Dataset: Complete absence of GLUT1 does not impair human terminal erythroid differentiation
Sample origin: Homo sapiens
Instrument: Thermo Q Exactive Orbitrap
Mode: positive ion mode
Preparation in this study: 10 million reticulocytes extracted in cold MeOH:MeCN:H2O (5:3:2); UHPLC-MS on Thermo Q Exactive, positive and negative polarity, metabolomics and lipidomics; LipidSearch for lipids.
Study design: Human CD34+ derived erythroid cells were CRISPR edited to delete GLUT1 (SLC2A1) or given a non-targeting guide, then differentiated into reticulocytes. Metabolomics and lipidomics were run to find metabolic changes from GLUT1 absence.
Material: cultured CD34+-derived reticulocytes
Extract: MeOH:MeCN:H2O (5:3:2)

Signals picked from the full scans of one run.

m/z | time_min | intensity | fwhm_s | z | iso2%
217.1045 | 1.64 | 1.8e5 | 20 | 1 | -
186.9561 | 1.64 | 1.5e5 | 47 | - | -
99.0141 | 1.64 | 5.3e4 | 2 | - | -
114.9718 | 1.64 | 4.7e4 | 57 | - | -
176.9718 | 1.64 | 4.1e4 | 41 | - | -
163.9401 | 1.64 | 3.5e4 | 38 | - | -
161.9695 | 1.64 | 2.3e4 | 43 | - | -
177.1120 | 1.64 | 1.2e4 | 11 | - | -
88.9691 | 1.64 | 1.1e4 | 26 | - | -
152.0472 | 1.64 | 1.1e4 | 22 | - | -
269.2108 | 1.64 | 1.0e4 | 23 | - | -
117.9800 | 1.64 | 8.6e3 | 4 | - | -
150.0141 | 1.64 | 8.1e3 | 2 | - | -
286.0554 | 1.65 | 1.9e5 | 2 | - | -
242.0996 | 1.65 | 1.8e5 | 3 | 1 | -
276.0711 | 1.65 | 1.7e5 | 2 | - | -
258.0605 | 1.65 | 9.7e4 | 2 | - | -
194.0447 | 1.65 | 7.9e4 | 2 | - | -
366.0404 | 1.65 | 6.8e4 | 3 | - | -
212.0552 | 1.65 | 5.9e4 | 2 | - | -
375.9958 | 1.65 | 4.9e4 | 2 | - | -
360.0325 | 1.65 | 4.5e4 | 2 | - | -
240.1803 | 1.65 | 4.1e4 | 8 | - | -
202.1073 | 1.65 | 4.1e4 | 7 | - | -
69.0456 | 1.65 | 3.9e4 | 62 | - | -
135.9454 | 1.65 | 3.8e4 | 37 | - | -
263.1024 | 1.65 | 3.7e4 | 14 | - | -
238.1071 | 1.65 | 3.5e4 | 7 | - | -
240.0500 | 1.65 | 2.9e4 | 2 | - | -
197.5069 | 1.65 | 2.7e4 | 3 | - | -
209.0150 | 1.65 | 2.6e4 | 2 | - | -
189.5207 | 1.65 | 2.4e4 | 3 | - | -
411.9723 | 1.65 | 2.3e4 | 2 | - | -
184.0968 | 1.65 | 2.2e4 | 7 | - | -
88.1127 | 1.65 | 1.9e4 | 6 | - | -
166.0499 | 1.65 | 1.9e4 | 2 | - | -
388.0222 | 1.65 | 1.8e4 | 3 | - | -
144.9568 | 1.65 | 1.7e4 | 49 | - | -
89.0026 | 1.65 | 1.7e4 | 40 | - | -
666.1311 | 1.65 | 1.4e4 | 3 | - | -
464.1303 | 1.65 | 1.1e4 | 22 | - | -
240.0865 | 1.65 | 1.0e4 | 3 | - | -
174.1124 | 1.65 | 1.0e4 | 13 | - | -
133.1013 | 1.65 | 9.5e3 | 9 | - | -
71.0500 | 1.65 | 9.1e3 | 14 | - | -
102.1282 | 1.66 | 6.8e4 | 6 | - | -
234.0971 | 1.66 | 3.1e4 | 6 | - | -
145.9297 | 1.66 | 1.9e4 | 37 | - | -
140.1070 | 1.66 | 1.6e4 | 2 | - | -
508.1883 | 1.66 | 1.1e4 | 7 | - | -
107.0495 | 1.66 | 1.0e4 | 4 | - | -
210.1123 | 1.66 | 1.2e5 | 3 | - | -
233.1493 | 1.66 | 3.8e4 | 2 | - | -
117.9351 | 1.66 | 3.3e4 | 50 | - | -
206.1387 | 1.66 | 2.1e4 | 2 | - | -
159.9648 | 1.66 | 1.7e4 | 41 | - | -
110.0604 | 1.66 | 1.3e4 | 42 | - | -
247.1663 | 1.67 | 2.7e5 | 2 | - | -
485.3581 | 1.67 | 1.5e5 | 2 | - | -
173.0782 | 1.67 | 4.5e4 | 3 | - | -
116.1437 | 1.67 | 3.5e4 | 2 | - | -
208.1331 | 1.67 | 3.1e4 | 3 | - | -
295.1190 | 1.67 | 2.0e4 | 4 | - | -
263.6840 | 1.68 | 1.4e5 | 1 | - | -
230.1399 | 1.68 | 9.4e4 | 2 | - | -
231.1201 | 1.68 | 8.4e4 | 4 | - | -
232.1542 | 1.68 | 7.8e4 | 2 | - | -
236.1279 | 1.68 | 5.2e4 | 2 | - | -
88.0049 | 1.68 | 4.4e4 | 55 | - | -
72.0816 | 1.68 | 3.2e4 | 4 | - | -
204.2202 | 1.68 | 3.2e4 | 3 | - | -
79.5870 | 1.68 | 2.8e4 | 3 | - | -
225.2048 | 1.68 | 2.5e4 | 3 | - | -
94.1041 | 1.68 | 2.1e4 | 2 | - | -
116.0709 | 1.69 | 2.6e5 | 5 | - | -
93.6025 | 1.69 | 2.4e5 | 3 | - | -
146.1651 | 1.69 | 2.0e5 | 3 | - | -
193.1384 | 1.69 | 1.8e5 | 2 | - | -
71.0738 | 1.69 | 9.7e4 | 3 | - | -
157.0834 | 1.69 | 9.4e4 | 2 | - | -
201.1094 | 1.69 | 7.8e4 | 4 | - | -
102.1156 | 1.69 | 7.6e4 | 3 | - | -
162.0761 | 1.69 | 6.7e4 | 5 | - | -
445.1383 | 1.69 | 5.9e4 | 2 | - | -
196.0968 | 1.69 | 5.4e4 | 1 | - | -
231.0838 | 1.69 | 4.7e4 | 2 | - | -
122.0966 | 1.69 | 4.3e4 | 3 | - | -
85.5910 | 1.69 | 4.2e4 | 3 | - | -
166.0863 | 1.69 | 4.2e4 | 3 | - | -
120.0811 | 1.69 | 4.0e4 | 5 | - | -
175.0965 | 1.69 | 3.9e4 | 4 | - | -
250.1435 | 1.69 | 3.2e4 | 2 | - | -
126.9676 | 1.69 | 1.7e4 | 25 | - | -
109.1016 | 1.69 | 2.6e5 | 2 | - | -
235.1854 | 1.69 | 2.5e5 | 2 | - | -
464.5160 | 1.69 | 2.3e5 | 1 | - | -
304.1500 | 1.69 | 2.3e5 | 2 | - | -
315.1336 | 1.69 | 2.0e5 | 1 | - | -
84.0815 | 1.69 | 1.5e5 | 60 | - | -
177.1121 | 1.69 | 1.5e5 | 2 | - | -
223.4874 | 1.69 | 1.4e5 | 2 | 3 | -
73.5326 | 1.69 | 1.1e5 | 3 | - | -
200.0917 | 1.69 | 1.1e5 | 2 | - | -
89.0604 | 1.69 | 9.7e4 | 2 | - | -
170.0812 | 1.69 | 8.9e4 | 2 | - | -
229.1546 | 1.69 | 7.8e4 | 2 | - | -
151.0965 | 1.69 | 7.8e4 | 4 | - | -
71.0299 | 1.69 | 6.8e4 | 52 | - | -
128.0194 | 1.69 | 5.1e4 | 42 | - | -
82.0145 | 1.69 | 4.1e4 | 5 | - | -
150.1277 | 1.69 | 3.9e4 | 7 | - | -
90.0089 | 1.69 | 3.3e4 | 2 | - | -
86.0971 | 1.69 | 3.3e4 | 5 | - | -
199.9877 | 1.69 | 3.2e4 | 33 | - | -
122.0273 | 1.69 | 2.9e4 | 3 | - | -
165.1130 | 1.69 | 2.1e4 | 2 | - | -
82.5378 | 1.70 | 2.7e5 | 5 | - | -
231.1703 | 1.70 | 2.4e5 | 1 | - | -
77.9995 | 1.70 | 1.4e5 | 63 | - | -
245.1358 | 1.70 | 9.5e4 | 1 | - | -
226.0711 | 1.70 | 8.9e4 | 1 | - | -
110.0091 | 1.70 | 7.6e4 | 52 | - | -
132.1020 | 1.70 | 6.3e4 | 2 | - | -
151.0353 | 1.70 | 6.1e4 | 4 | - | -
111.0445 | 1.70 | 5.7e4 | 3 | - | -
83.5366 | 1.70 | 4.9e4 | 5 | - | -
144.0808 | 1.70 | 4.6e4 | 2 | - | -
83.0382 | 1.70 | 4.0e4 | 5 | - | -
100.0249 | 1.70 | 2.1e4 | 26 | - | -
180.1019 | 1.71 | 4.6e4 | 2 | - | -
158.0965 | 1.71 | 3.0e4 | 2 | - | -
197.0781 | 1.71 | 2.2e4 | 2 | - | -
660.0559 | 1.72 | 2.6e5 | 1 | - | -
246.1699 | 1.72 | 2.6e5 | 1 | - | -
316.2117 | 1.72 | 1.5e5 | 2 | - | -
140.0706 | 1.72 | 1.5e5 | 2 | - | -
202.1802 | 1.72 | 1.4e5 | 3 | - | -
110.0605 | 1.72 | 9.0e4 | 2 | - | -
195.0764 | 1.72 | 7.3e4 | 2 | - | -
110.5221 | 1.72 | 5.6e4 | 3 | - | -
151.0242 | 1.72 | 5.2e4 | 3 | - | -
381.2594 | 1.72 | 4.5e4 | 4 | - | -
100.0117 | 1.72 | 3.8e4 | 60 | - | -
264.2686 | 1.72 | 2.3e4 | 2 | - | -
169.9773 | 1.72 | 2.2e4 | 10 | - | -
225.1097 | 1.72 | 2.7e5 | 2 | - | -
152.0707 | 1.72 | 2.1e5 | 2 | - | -
167.1068 | 1.72 | 1.8e5 | 2 | - | -
209.1384 | 1.72 | 1.6e5 | 2 | - | -
144.0656 | 1.72 | 9.9e4 | 8 | - | -
168.0656 | 1.72 | 8.9e4 | 2 | - | -
99.0810 | 1.72 | 8.8e4 | 3 | - | -
80.0503 | 1.72 | 8.0e4 | 14 | - | -
156.1020 | 1.72 | 7.7e4 | 2 | - | -
97.5149 | 1.72 | 7.6e4 | 48 | - | -
99.0142 | 1.72 | 7.3e4 | 6 | - | -
143.1067 | 1.72 | 6.7e4 | 2 | - | -
135.1017 | 1.72 | 6.3e4 | 4 | - | -
608.2020 | 1.72 | 5.7e4 | 2 | - | -
185.1175 | 1.72 | 5.5e4 | 8 | - | -
322.1760 | 1.72 | 5.4e4 | 2 | - | -
171.1010 | 1.72 | 3.7e4 | 6 | - | -
157.1222 | 1.72 | 2.9e4 | 65 | - | -
119.0140 | 1.72 | 2.5e4 | 8 | - | -
96.5154 | 1.72 | 2.2e4 | 53 | - | -
267.1563 | 1.72 | 1.7e4 | 27 | - | -
138.0551 | 1.73 | 2.5e5 | 2 | - | -
159.0837 | 1.73 | 2.2e5 | 4 | - | -
90.5265 | 1.73 | 2.1e5 | 7 | - | -
228.0868 | 1.73 | 1.7e5 | 2 | - | -
416.2277 | 1.73 | 1.6e5 | 1 | - | -
113.0602 | 1.73 | 1.6e5 | 2 | - | -
210.0762 | 1.73 | 1.3e5 | 2 | - | -
253.1645 | 1.73 | 1.2e5 | 2 | - | -
160.0427 | 1.73 | 9.0e4 | 2 | - | -
258.0973 | 1.73 | 8.3e4 | 2 | - | -
441.1438 | 1.73 | 5.9e4 | 2 | - | -
285.0847 | 1.74 | 2.7e5 | 1 | - | -
166.0501 | 1.74 | 2.7e5 | 2 | - | -
584.3569 | 1.74 | 2.0e5 | 1 | 2 | -
562.3440 | 1.74 | 1.8e5 | 1 | - | -
606.3699 | 1.74 | 1.8e5 | 2 | - | -
540.3308 | 1.74 | 1.3e5 | 1 | - | -
198.0761 | 1.74 | 1.2e5 | 5 | - | -
721.3852 | 1.74 | 7.1e4 | 2 | - | -
267.1803 | 1.74 | 6.6e4 | 2 | - | -
650.3961 | 1.75 | 1.2e5 | 1 | 2 | -
436.2115 | 1.75 | 9.5e4 | 1 | - | -
468.9597 | 1.75 | 6.2e4 | 1 | - | -
245.1861 | 1.75 | 4.2e4 | 2 | - | -
386.1364 | 1.75 | 4.1e4 | 2 | - | -
193.1436 | 1.75 | 2.0e5 | 2 | - | -
260.1857 | 1.75 | 1.1e5 | 1 | - | -
91.0397 | 1.75 | 9.8e4 | 3 | - | -
142.1226 | 1.75 | 7.9e4 | 3 | - | -
462.1905 | 1.75 | 7.5e4 | 2 | - | -
688.5943 | 1.75 | 7.2e4 | 2 | - | -
208.0606 | 1.75 | 6.9e4 | 2 | - | -
478.2219 | 1.75 | 6.7e4 | 2 | - | -
672.4089 | 1.75 | 6.4e4 | 2 | - | -
117.0914 | 1.75 | 6.0e4 | 3 | - | -
752.9870 | 1.75 | 5.9e4 | 1 | - | -
753.2748 | 1.75 | 5.0e4 | 1 | - | -
223.0937 | 1.75 | 5.0e4 | 8 | - | -
90.0089 | 1.75 | 5.0e4 | 2 | - | -
211.0938 | 1.75 | 3.6e4 | 5 | - | -
189.1486 | 1.75 | 3.6e4 | 2 | - | -
459.2565 | 1.75 | 3.5e4 | 2 | - | -
129.0912 | 1.76 | 2.6e5 | 3 | - | -
170.1176 | 1.76 | 2.1e5 | 2 | - | -
171.1380 | 1.76 | 1.5e5 | 2 | - | -
110.5222 | 1.76 | 1.1e5 | 3 | - | -
213.1094 | 1.76 | 8.7e4 | 3 | - | -
251.1252 | 1.76 | 8.1e4 | 2 | - | -
188.1280 | 1.76 | 5.9e4 | 3 | - | -
363.1185 | 1.76 | 4.1e4 | 3 | - | -
239.1753 | 1.76 | 3.5e4 | 3 | - | -
184.0969 | 1.76 | 3.4e4 | 5 | - | -
753.1310 | 1.76 | 2.7e4 | 2 | - | -
94.0457 | 1.77 | 1.5e5 | 12 | - | -
118.0322 | 1.77 | 1.0e5 | 4 | - | -
377.1342 | 1.77 | 7.0e4 | 3 | - | -
243.1222 | 1.77 | 5.8e4 | 3 | - | -
80.9486 | 1.77 | 4.9e4 | 3 | - | -
125.0599 | 1.77 | 4.3e4 | 9 | - | -
242.1022 | 1.77 | 4.1e4 | 2 | - | -
146.9803 | 1.77 | 2.4e4 | 2 | - | -
95.0498 | 1.77 | 2.4e4 | 3 | - | -
185.0809 | 1.77 | 2.4e4 | 2 | - | -
211.1438 | 1.77 | 2.2e4 | 2 | - | -
213.1416 | 1.78 | 2.0e5 | 3 | - | -
154.0862 | 1.78 | 1.6e5 | 3 | - | -
102.0343 | 1.78 | 1.3e5 | 8 | - | -
107.0859 | 1.78 | 1.1e5 | 7 | - | -
83.0863 | 1.78 | 8.9e4 | 4 | - | -
251.1025 | 1.78 | 8.8e4 | 1 | - | -
111.1172 | 1.78 | 7.2e4 | 1 | - | -
209.1157 | 1.78 | 4.2e4 | 6 | - | -
209.0782 | 1.78 | 4.1e4 | 2 | - | -
157.0861 | 1.78 | 3.8e4 | 7 | - | -
202.1257 | 1.78 | 3.7e4 | 4 | - | -
123.1170 | 1.78 | 2.7e5 | 2 | - | -
383.1208 | 1.78 | 9.5e4 | 2 | - | -
319.1284 | 1.78 | 6.3e4 | 2 | - | -
302.1020 | 1.78 | 6.0e4 | 2 | - | -
136.0758 | 1.78 | 5.4e4 | 3 | - | -
378.1383 | 1.78 | 5.1e4 | 3 | - | -
227.1273 | 1.78 | 4.4e4 | 9 | - | -
385.2191 | 1.79 | 1.9e5 | 3 | - | -
396.2375 | 1.79 | 1.2e5 | 1 | - | -
183.1016 | 1.79 | 1.1e5 | 7 | - | -
184.1331 | 1.79 | 9.6e4 | 1 | - | -
257.1676 | 1.79 | 9.0e4 | 2 | - | -
111.9687 | 1.79 | 7.6e4 | 63 | - | -
255.1198 | 1.79 | 5.6e4 | 3 | - | -
116.1073 | 1.79 | 4.9e4 | 7 | - | -
239.1252 | 1.79 | 4.6e4 | 5 | - | -
155.9924 | 1.79 | 3.5e4 | 5 | - | -
97.1017 | 1.79 | 2.8e4 | 5 | - | -
79.0220 | 1.79 | 2.0e4 | 3 | - | -
217.9565 | 1.79 | 2.0e4 | 5 | - | -
194.1149 | 1.80 | 2.7e5 | 2 | - | -
331.1082 | 1.80 | 2.3e5 | 1 | - | -
144.0807 | 1.80 | 2.0e5 | 1 | - | -
342.0530 | 1.80 | 1.4e5 | 1 | - | -
337.0031 | 1.80 | 1.4e5 | 2 | - | -
211.0865 | 1.80 | 1.2e5 | 1 | - | -
300.0426 | 1.80 | 1.2e5 | 1 | - | -
117.0576 | 1.80 | 1.2e5 | 1 | - | -
375.0982 | 1.80 | 8.6e4 | 1 | - | -
160.0425 | 1.80 | 8.2e4 | 1 | - | -
169.0859 | 1.80 | 7.6e4 | 4 | - | -
363.2372 | 1.80 | 7.3e4 | 3 | - | -
196.0602 | 1.80 | 7.2e4 | 1 | - | -
307.0453 | 1.80 | 6.2e4 | 2 | - | -
267.1198 | 1.80 | 5.9e4 | 4 | - | -
339.0015 | 1.80 | 5.1e4 | 1 | - | -
151.0754 | 1.80 | 4.5e4 | 7 | - | -
234.0970 | 1.80 | 4.5e4 | 10 | - | -
295.1513 | 1.80 | 4.3e4 | 4 | - | -
223.1803 | 1.80 | 3.9e4 | 4 | - | -
228.2320 | 1.80 | 3.8e4 | 73 | - | -
230.1396 | 1.80 | 3.6e4 | 11 | - | -
199.1329 | 1.80 | 3.6e4 | 6 | - | -
137.9874 | 1.80 | 3.2e4 | 8 | - | -
91.0066 | 1.80 | 3.2e4 | 7 | - | -
90.0920 | 1.80 | 3.1e4 | 12 | - | -
155.1066 | 1.80 | 2.4e5 | 2 | - | -
187.0626 | 1.80 | 2.2e5 | 1 | - | -
259.0372 | 1.80 | 1.9e5 | 1 | - | -
172.5304 | 1.80 | 1.7e5 | 1 | - | -
171.5303 | 1.80 | 1.5e5 | 1 | - | -
81.5213 | 1.80 | 1.4e5 | 6 | - | -
89.0089 | 1.80 | 1.2e5 | 6 | - | -
441.2454 | 1.80 | 1.0e5 | 3 | - | -
584.2629 | 1.80 | 9.8e4 | 2 | - | -
88.5097 | 1.80 | 8.4e4 | 7 | - | -
300.0636 | 1.80 | 8.1e4 | 1 | - | -
68.9943 | 1.80 | 7.6e4 | 10 | - | -
137.0961 | 1.80 | 7.6e4 | 8 | - | -
261.0329 | 1.80 | 7.0e4 | 1 | - | -
181.1221 | 1.80 | 6.2e4 | 10 | - | -
469.1228 | 1.80 | 6.0e4 | 3 | 2 | -
497.3427 | 1.80 | 5.5e4 | 6 | - | -
91.0092 | 1.80 | 5.5e4 | 8 | - | -
179.1066 | 1.80 | 5.3e4 | 9 | - | -
185.1535 | 1.80 | 4.9e4 | 4 | - | -
109.0652 | 1.80 | 4.4e4 | 8 | - | -
383.0562 | 1.80 | 4.1e4 | 1 | - | -
358.9851 | 1.80 | 3.7e4 | 2 | - | -
119.0898 | 1.80 | 3.3e4 | 5 | - | -
142.1106 | 1.80 | 2.7e4 | 13 | - | -
94.5461 | 1.80 | 2.6e4 | 4 | - | -
522.3549 | 1.81 | 2.2e5 | 9 | 1 | -
288.2166 | 1.81 | 1.9e5 | 1 | - | -
127.0755 | 1.81 | 1.6e5 | 2 | - | -
155.0701 | 1.81 | 1.0e5 | 2 | - | -
90.0091 | 1.81 | 9.8e4 | 6 | - | -
123.0442 | 1.81 | 9.2e4 | 2 | - | -
474.6754 | 1.81 | 7.6e4 | 4 | 2 | -
141.0910 | 1.81 | 6.5e4 | 16 | - | -
123.0406 | 1.81 | 5.7e4 | 5 | - | -
135.0805 | 1.81 | 3.3e4 | 13 | - | -
167.0128 | 1.81 | 3.0e4 | 7 | - | -
95.0445 | 1.81 | 3.0e4 | 10 | - | -
91.0580 | 1.81 | 2.4e4 | 5 | - | -
283.1519 | 1.81 | 2.3e4 | 6 | - | -
173.1172 | 1.81 | 2.0e4 | 7 | - | -
117.0913 | 1.81 | 7.2e4 | 2 | - | -
165.9829 | 1.81 | 4.1e4 | 15 | - | -
122.0603 | 1.81 | 3.7e4 | 9 | - | -
211.0945 | 1.81 | 2.7e4 | 2 | - | -
167.9985 | 1.81 | 2.5e4 | 7 | - | -
81.0706 | 1.82 | 1.9e5 | 2 | - | -
73.0476 | 1.82 | 1.8e5 | 7 | - | -
301.1179 | 1.82 | 1.4e5 | 4 | - | -
109.0227 | 1.82 | 1.3e5 | 13 | - | -
95.0861 | 1.82 | 1.3e5 | 6 | - | -
391.1494 | 1.82 | 1.2e5 | 2 | - | -
112.9671 | 1.82 | 9.4e4 | 9 | - | -
356.3630 | 1.82 | 9.3e4 | 2 | - | -
171.1016 | 1.82 | 8.2e4 | 5 | - | -
333.1441 | 1.82 | 7.5e4 | 3 | - | -
120.0114 | 1.82 | 6.9e4 | 1 | - | -
271.1514 | 1.82 | 5.1e4 | 2 | - | -
152.0164 | 1.82 | 4.5e4 | 6 | - | -
101.5092 | 1.82 | 4.5e4 | 13 | - | -
140.9616 | 1.82 | 3.7e4 | 10 | - | -
173.0789 | 1.82 | 3.2e4 | 3 | - | -
125.9643 | 1.82 | 3.2e4 | 8 | - | -
93.0704 | 1.82 | 3.1e4 | 13 | - | -
101.0602 | 1.82 | 2.9e4 | 5 | - | -
241.1431 | 1.82 | 2.7e4 | 11 | - | -
496.3391 | 1.83 | 1.9e5 | 9 | - | -
152.1433 | 1.83 | 1.4e5 | 1 | - | -
170.1539 | 1.83 | 1.4e5 | 2 | - | -
269.1355 | 1.83 | 1.3e5 | 2 | - | -
222.0759 | 1.83 | 1.1e5 | 2 | - | -
135.1168 | 1.83 | 1.1e5 | 4 | - | -
98.0141 | 1.83 | 9.9e4 | 9 | - | -
229.1434 | 1.83 | 9.1e4 | 2 | - | -
153.1273 | 1.83 | 8.6e4 | 3 | - | -
255.1566 | 1.83 | 8.2e4 | 2 | - | -
193.1223 | 1.83 | 5.7e4 | 11 | - | -
153.0545 | 1.83 | 5.5e4 | 3 | - | -
100.0144 | 1.83 | 5.5e4 | 9 | - | -
261.0876 | 1.83 | 4.5e4 | 17 | - | -
215.1640 | 1.83 | 4.2e4 | 2 | - | -
281.1357 | 1.83 | 3.2e4 | 6 | - | -
299.1479 | 1.83 | 3.1e4 | 2 | - | -
137.9641 | 1.83 | 2.7e4 | 9 | - | -
233.1534 | 1.83 | 2.6e4 | 12 | - | -
161.9694 | 1.83 | 2.5e4 | 2 | - | -
118.9676 | 1.83 | 2.5e4 | 4 | - | -
303.0579 | 1.83 | 2.1e4 | 7 | - | -
255.0582 | 1.83 | 2.1e4 | 2 | - | -
117.9598 | 1.83 | 1.7e5 | 9 | - | -
309.1669 | 1.83 | 6.1e4 | 3 | - | -
339.1411 | 1.83 | 5.7e4 | 2 | - | -
291.1949 | 1.83 | 5.4e4 | 2 | - | -
166.0498 | 1.83 | 4.5e4 | 2 | - | -
207.1378 | 1.83 | 3.4e4 | 11 | - | -
172.9562 | 1.84 | 2.3e5 | 10 | - | -
192.0505 | 1.84 | 2.1e5 | 2 | - | -
174.0400 | 1.84 | 1.9e5 | 2 | - | -
225.0427 | 1.84 | 1.5e5 | 2 | - | -
168.0549 | 1.84 | 1.2e5 | 2 | - | -
116.9722 | 1.84 | 1.1e5 | 10 | - | -
202.2164 | 1.84 | 8.3e4 | 2 | - | -
133.9302 | 1.84 | 8.2e4 | 8 | - | -
193.0832 | 1.84 | 8.2e4 | 2 | - | -
251.1639 | 1.84 | 8.0e4 | 3 | - | -
227.1640 | 1.84 | 7.1e4 | 4 | - | -
174.9533 | 1.84 | 6.6e4 | 13 | - | -
75.0270 | 1.84 | 5.5e4 | 2 | - | -
108.5179 | 1.84 | 2.5e4 | 8 | - | -
180.9896 | 1.84 | 2.5e4 | 6 | - | -
135.0028 | 1.84 | 2.2e4 | 8 | - | -
199.0965 | 1.84 | 2.0e4 | 2 | - | -
169.1222 | 1.85 | 2.2e5 | 2 | - | -
